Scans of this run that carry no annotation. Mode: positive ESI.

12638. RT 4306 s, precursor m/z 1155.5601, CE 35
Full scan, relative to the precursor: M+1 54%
No.,Ion m/z,Int. [%]
1,1137.771,100
2,674.605,27
3,637.436,22

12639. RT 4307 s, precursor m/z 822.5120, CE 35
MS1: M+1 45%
No.,Ion m/z,Int. [%]
1,668.493,100
2,804.420,94
3,546.442,86
4,686.342,73
5,704.305,61
6,786.422,57
7,768.412,50
8,646.348,46
9,586.442,40
10,628.419,23

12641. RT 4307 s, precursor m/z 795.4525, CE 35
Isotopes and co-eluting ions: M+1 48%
No.,Ion m/z,Int. [%]
1,597.304,100
2,439.279,73
3,421.368,30
4,615.033,18
5,579.429,7
6,381.332,3
7,457.370,3
8,403.342,3
9,409.386,2
10,633.033,2

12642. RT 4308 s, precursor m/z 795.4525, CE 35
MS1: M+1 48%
No.,Ion m/z,Int. [%]
1,597.353,100
2,439.307,77
3,598.383,41
4,615.078,29
5,440.293,27
6,421.323,23
7,422.441,12
8,616.189,7
9,579.217,5
10,457.384,4

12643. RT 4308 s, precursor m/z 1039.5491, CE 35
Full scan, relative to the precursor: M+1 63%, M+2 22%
No.,Ion m/z,Int. [%]
1,987.533,100
2,929.747,28

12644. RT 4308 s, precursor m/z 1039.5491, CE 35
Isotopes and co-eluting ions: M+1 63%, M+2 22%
No.,Ion m/z,Int. [%]
1,923.406,100
2,528.397,47
3,329.114,21
4,581.373,19

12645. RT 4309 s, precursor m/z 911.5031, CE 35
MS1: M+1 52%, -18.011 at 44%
No.,Ion m/z,Int. [%]
1,807.009,100
2,842.794,58
3,779.021,51
4,774.550,49
5,893.619,46
6,851.113,43
7,833.872,32

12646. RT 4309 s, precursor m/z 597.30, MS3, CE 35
No.,Ion m/z,Int. [%]
1,421.334,100
2,579.570,61
3,439.402,44
4,403.225,26
5,543.488,26
6,561.440,24
7,419.278,21
8,245.226,21
9,441.796,16
10,365.298,16

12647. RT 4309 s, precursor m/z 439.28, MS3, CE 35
No.,Ion m/z,Int. [%]
1,421.470,100
2,393.428,14
3,215.213,12
4,269.400,9
5,187.012,9
6,381.228,8
7,301.173,8
8,287.387,7
9,299.385,7
10,285.137,6

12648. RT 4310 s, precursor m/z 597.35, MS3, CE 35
No.,Ion m/z,Int. [%]
1,579.469,100
2,363.359,70
3,265.544,69
4,409.476,65
5,403.491,64
6,439.386,63
7,282.836,57
8,311.180,46
9,421.258,44
10,200.180,38

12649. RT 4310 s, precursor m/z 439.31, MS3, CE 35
No.,Ion m/z,Int. [%]
1,421.091,100
2,273.264,21
3,201.287,16
4,259.415,16
5,251.501,12
6,161.235,11
7,409.381,10
8,381.441,6

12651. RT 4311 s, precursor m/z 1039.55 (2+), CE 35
No.,Ion m/z,Int. [%]
1,1970.628,100
2,1964.260,70
3,1924.914,51
4,1935.025,25
5,1894.495,25
6,1993.422,23
7,1996.569,22
8,1921.257,16
9,1904.685,15
10,1995.256,13

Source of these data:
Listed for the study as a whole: food metagenome, blank sample
Instrument: LTQ-FT (Thermo Fisher Scientific)
Sample: food: Tofu; organism: food metagenome
Data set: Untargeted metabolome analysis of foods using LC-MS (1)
